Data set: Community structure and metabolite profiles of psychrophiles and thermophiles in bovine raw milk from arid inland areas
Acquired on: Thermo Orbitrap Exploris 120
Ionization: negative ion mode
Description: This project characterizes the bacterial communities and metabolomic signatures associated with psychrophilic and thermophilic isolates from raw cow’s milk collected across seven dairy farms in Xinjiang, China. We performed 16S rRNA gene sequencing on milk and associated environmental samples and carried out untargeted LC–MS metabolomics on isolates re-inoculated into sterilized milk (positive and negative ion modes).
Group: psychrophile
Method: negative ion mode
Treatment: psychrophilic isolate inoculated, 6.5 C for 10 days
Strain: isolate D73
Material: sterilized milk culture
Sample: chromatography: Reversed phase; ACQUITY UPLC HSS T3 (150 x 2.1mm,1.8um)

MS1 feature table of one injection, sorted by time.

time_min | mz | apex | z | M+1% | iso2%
6.43 | 648.4701 | 4.7e4 | - | - | -
6.43 | 171.1028 | 4.3e4 | - | - | -
6.43 | 702.5121 | 4.0e4 | - | - | -
6.43 | 742.1491 | 1.4e5 | - | - | -
6.43 | 938.2215 | 1.2e5 | - | - | -
6.43 | 841.1798 | 9.2e4 | - | - | -
6.43 | 803.5649 | 7.8e4 | - | - | -
6.43 | 263.9991 | 7.4e4 | - | - | -
6.43 | 907.1682 | 6.5e4 | - | - | -
6.43 | 270.2160 | 5.0e4 | - | - | -
6.43 | 923.2029 | 4.1e4 | - | - | -
6.43 | 767.5573 | 4.0e4 | - | - | -
6.44 | 526.0918 | 1.7e5 | - | - | -
6.44 | 371.0664 | 9.4e4 | - | - | -
6.44 | 699.4947 | 7.7e4 | - | - | -
6.44 | 709.5141 | 5.4e4 | - | - | -
6.44 | 738.5075 | 5.4e4 | - | - | -
6.44 | 599.0213 | 7.9e4 | - | - | -
6.44 | 649.1428 | 7.6e4 | - | - | -
6.44 | 828.5760 | 7.0e4 | - | - | -
6.44 | 156.9780 | 6.8e4 | - | - | -
6.44 | 138.8903 | 6.6e4 | - | - | -
6.44 | 349.2416 | 6.6e4 | - | - | -
6.44 | 740.5239 | 4.5e4 | - | - | -
6.45 | 659.2301 | 7.2e4 | - | - | -
6.45 | 445.0854 | 6.7e4 | - | - | -
6.45 | 375.1604 | 6.0e4 | - | - | -
6.45 | 395.2661 | 5.3e4 | - | - | -
6.45 | 623.2582 | 5.1e4 | - | - | -
6.45 | 657.1205 | 5.0e4 | - | - | -
6.45 | 182.9888 | 5.0e4 | - | - | -
6.45 | 601.0181 | 5.0e4 | - | - | -
6.45 | 611.1615 | 4.6e4 | - | - | -
6.45 | 383.9062 | 1.1e5 | - | - | -
6.45 | 381.9086 | 7.6e4 | - | - | -
6.45 | 649.0222 | 7.0e4 | - | - | -
6.45 | 753.3728 | 5.7e4 | - | - | -
6.45 | 473.2430 | 3.9e4 | - | - | -
6.46 | 797.0893 | 8.5e4 | - | - | -
6.46 | 463.0961 | 8.0e4 | - | - | -
6.46 | 457.1662 | 7.4e4 | - | - | -
6.46 | 385.9044 | 6.7e4 | - | - | -
6.46 | 183.0049 | 5.0e4 | - | - | -
6.46 | 494.3619 | 4.8e4 | - | - | -
6.46 | 410.2058 | 4.1e4 | - | - | -
6.46 | 412.2495 | 1.9e5 | 1 | 30 | -
6.46 | 905.1914 | 8.1e4 | - | - | -
6.46 | 537.3476 | 5.8e4 | - | - | -
6.46 | 303.2332 | 5.0e4 | - | - | -
6.46 | 395.0605 | 4.9e4 | - | - | -
6.46 | 375.2748 | 3.8e4 | - | - | -
6.47 | 130.0875 | 1.7e5 | - | - | -
6.47 | 151.0151 | 8.3e4 | - | - | -
6.47 | 583.1434 | 6.7e4 | - | - | -
6.47 | 642.3795 | 5.6e4 | - | - | -
6.47 | 525.3265 | 5.3e4 | - | - | -
6.47 | 855.5965 | 4.7e4 | - | - | -
6.47 | 449.3311 | 4.6e4 | - | - | -
6.47 | 144.9202 | 3.7e4 | - | - | -
6.47 | 299.2019 | 8.8e4 | - | - | -
6.47 | 842.5908 | 5.3e4 | - | - | -
6.47 | 647.1581 | 4.7e4 | - | - | -
6.47 | 806.1618 | 1.4e5 | - | - | -
6.47 | 391.2523 | 1.0e5 | - | - | -
6.47 | 909.5832 | 8.5e4 | - | - | -
6.47 | 861.1016 | 7.5e4 | - | - | -
6.47 | 366.2442 | 7.3e4 | - | - | -
6.47 | 355.2279 | 7.1e4 | - | - | -
6.47 | 824.5778 | 4.2e4 | - | - | -
6.47 | 755.5604 | 4.1e4 | - | - | -
6.48 | 974.1342 | 1.8e5 | 1 | 29 | -
6.48 | 893.1716 | 1.2e5 | - | - | -
6.48 | 892.1759 | 7.9e4 | - | - | -
6.48 | 856.6069 | 7.2e4 | - | - | -
6.48 | 713.1576 | 7.2e4 | - | - | -
6.48 | 779.1432 | 5.4e4 | - | - | -
6.48 | 107.2475 | 1.7e5 | - | - | -
6.48 | 100.2464 | 7.3e4 | - | - | -
6.48 | 563.0670 | 4.6e4 | - | - | -
6.49 | 957.1836 | 9.6e4 | - | - | -
6.49 | 395.2662 | 6.7e4 | - | - | -
6.49 | 262.1815 | 6.4e4 | - | - | -
6.49 | 513.3259 | 5.2e4 | - | - | -
6.49 | 921.1895 | 4.5e4 | - | - | -
6.49 | 890.1012 | 4.0e4 | - | - | -
6.49 | 925.1146 | 9.4e4 | - | - | -
6.49 | 820.5640 | 8.2e4 | - | - | -
6.49 | 590.1238 | 7.0e4 | - | - | -
6.49 | 701.4153 | 6.2e4 | - | - | -
6.49 | 383.0713 | 5.8e4 | - | - | -
6.49 | 138.0199 | 5.7e4 | - | - | -
6.49 | 416.3389 | 5.6e4 | - | - | -
6.50 | 471.3486 | 1.3e5 | - | - | -
6.50 | 599.3148 | 1.2e5 | - | - | -
6.50 | 422.0798 | 4.6e4 | - | - | -
6.50 | 578.2139 | 3.9e4 | - | - | -
6.50 | 870.1736 | 1.6e5 | 1 | 37 | -
6.50 | 426.2007 | 7.2e4 | - | - | -
6.50 | 410.2057 | 6.5e4 | - | - | -
6.50 | 669.0862 | 5.8e4 | - | - | -
